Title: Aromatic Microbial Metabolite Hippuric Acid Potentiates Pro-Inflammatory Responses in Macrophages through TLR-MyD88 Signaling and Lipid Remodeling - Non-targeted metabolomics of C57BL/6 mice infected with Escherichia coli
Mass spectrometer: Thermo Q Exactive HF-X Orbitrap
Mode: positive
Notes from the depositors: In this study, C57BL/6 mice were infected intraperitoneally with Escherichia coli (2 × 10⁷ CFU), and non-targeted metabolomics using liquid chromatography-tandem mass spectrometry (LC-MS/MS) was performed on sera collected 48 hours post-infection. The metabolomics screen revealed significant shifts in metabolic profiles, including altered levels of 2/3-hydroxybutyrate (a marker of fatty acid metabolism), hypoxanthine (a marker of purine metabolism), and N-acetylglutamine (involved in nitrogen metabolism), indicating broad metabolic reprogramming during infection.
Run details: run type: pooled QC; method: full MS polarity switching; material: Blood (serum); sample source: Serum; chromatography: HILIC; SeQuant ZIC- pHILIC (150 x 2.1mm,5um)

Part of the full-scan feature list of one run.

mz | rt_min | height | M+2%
98.0603 | 7.38 | 2.7e5 | -
116.0683 | 7.40 | 5.5e6 | -
116.0802 | 7.40 | 2.3e6 | -
116.0598 | 7.40 | 1.8e6 | -
116.0646 | 7.40 | 7.3e5 | -
124.0889 | 7.40 | 4.6e5 | -
340.0477 | 7.40 | 4.4e5 | -
276.1445 | 7.40 | 2.9e5 | -
116.0730 | 7.42 | 4.6e6 | -
709.0737 | 7.42 | 1.5e6 | -
203.1395 | 7.42 | 8.5e5 | -
194.0486 | 7.42 | 8.3e5 | -
116.0617 | 7.44 | 1.6e6 | -
717.0620 | 7.44 | 1.5e6 | -
237.1481 | 7.44 | 6.3e5 | -
115.7082 | 7.44 | 5.5e5 | -
285.0473 | 7.44 | 4.0e5 | -
282.1468 | 7.44 | 3.6e5 | -
80.9481 | 7.44 | 2.8e5 | -
713.0679 | 7.46 | 3.0e6 | 85
711.0708 | 7.46 | 2.5e6 | -
122.0877 | 7.46 | 1.1e6 | -
121.0877 | 7.46 | 8.2e5 | -
719.0590 | 7.46 | 7.4e5 | -
116.4353 | 7.46 | 6.4e5 | -
177.0439 | 7.46 | 5.8e5 | -
179.0409 | 7.46 | 5.0e5 | -
338.0505 | 7.46 | 4.8e5 | -
707.0762 | 7.46 | 4.4e5 | -
202.0826 | 7.46 | 2.8e5 | -
75.0758 | 7.48 | 2.8e6 | -
273.1084 | 7.48 | 1.2e6 | -
157.0975 | 7.48 | 8.5e5 | -
326.0873 | 7.48 | 3.3e5 | -
210.0614 | 7.48 | 3.1e5 | -
111.0807 | 7.48 | 2.7e5 | -
121.0814 | 7.49 | 4.5e6 | -
153.0411 | 7.49 | 2.2e6 | -
285.0834 | 7.49 | 1.5e6 | -
122.0873 | 7.49 | 9.0e5 | -
116.0809 | 7.51 | 2.0e6 | -
231.1344 | 7.51 | 1.7e6 | -
313.9836 | 7.51 | 8.6e5 | -
400.1468 | 7.51 | 4.9e5 | -
343.1615 | 7.51 | 4.9e5 | -
300.2021 | 7.51 | 4.5e5 | -
183.1019 | 7.51 | 3.0e5 | -
312.9872 | 7.51 | 2.9e5 | -
151.1120 | 7.51 | 2.7e5 | -
327.1587 | 7.53 | 4.2e6 | -
116.0812 | 7.53 | 2.3e6 | -
116.0614 | 7.53 | 1.2e6 | -
116.0776 | 7.53 | 1.1e6 | -
333.1727 | 7.53 | 7.3e5 | -
540.2726 | 7.53 | 5.7e5 | -
132.0658 | 7.53 | 4.6e5 | -
348.1769 | 7.53 | 3.6e5 | -
137.0461 | 7.53 | 3.2e5 | -
309.1483 | 7.53 | 3.1e5 | -
173.1653 | 7.53 | 2.9e5 | -
143.0455 | 7.53 | 2.8e5 | -
172.1700 | 7.55 | 6.5e5 | -
111.0554 | 7.55 | 3.4e5 | -
354.2027 | 7.55 | 3.0e5 | -
114.0553 | 7.55 | 2.7e5 | -
195.1231 | 7.57 | 3.0e6 | -
100.0759 | 7.57 | 1.2e6 | -
212.0907 | 7.57 | 1.1e6 | -
177.0550 | 7.57 | 9.9e5 | -
190.1442 | 7.57 | 9.1e5 | -
250.0513 | 7.57 | 5.3e5 | -
288.1445 | 7.57 | 4.4e5 | -
116.0833 | 7.57 | 4.2e5 | -
423.1833 | 7.57 | 3.1e5 | -
232.1183 | 7.57 | 2.9e5 | -
130.1593 | 7.59 | 6.7e6 | -
279.1012 | 7.59 | 2.2e6 | -
204.1234 | 7.59 | 1.7e6 | -
134.0814 | 7.59 | 5.1e5 | -
176.0921 | 7.59 | 2.6e5 | -
88.0759 | 7.61 | 5.0e6 | -
218.1109 | 7.61 | 4.4e5 | -
95.0858 | 7.61 | 3.9e5 | -
212.0718 | 7.61 | 3.7e5 | -
235.0808 | 7.61 | 2.9e5 | -
214.1077 | 7.61 | 2.7e5 | -
229.1439 | 7.61 | 2.7e5 | -
169.0360 | 7.63 | 6.1e6 | -
126.1028 | 7.63 | 6.1e5 | -
96.0684 | 7.63 | 3.7e5 | -
202.0714 | 7.63 | 3.3e5 | -
332.1705 | 7.63 | 3.2e5 | -
212.0898 | 7.64 | 1.1e6 | -
162.1279 | 7.64 | 9.5e5 | -
58.0654 | 7.64 | 7.3e5 | -
147.0767 | 7.64 | 5.8e5 | -
244.1183 | 7.64 | 4.7e5 | -
97.0763 | 7.64 | 3.8e5 | -
102.0664 | 7.64 | 3.5e5 | -
115.0757 | 7.64 | 2.9e5 | -
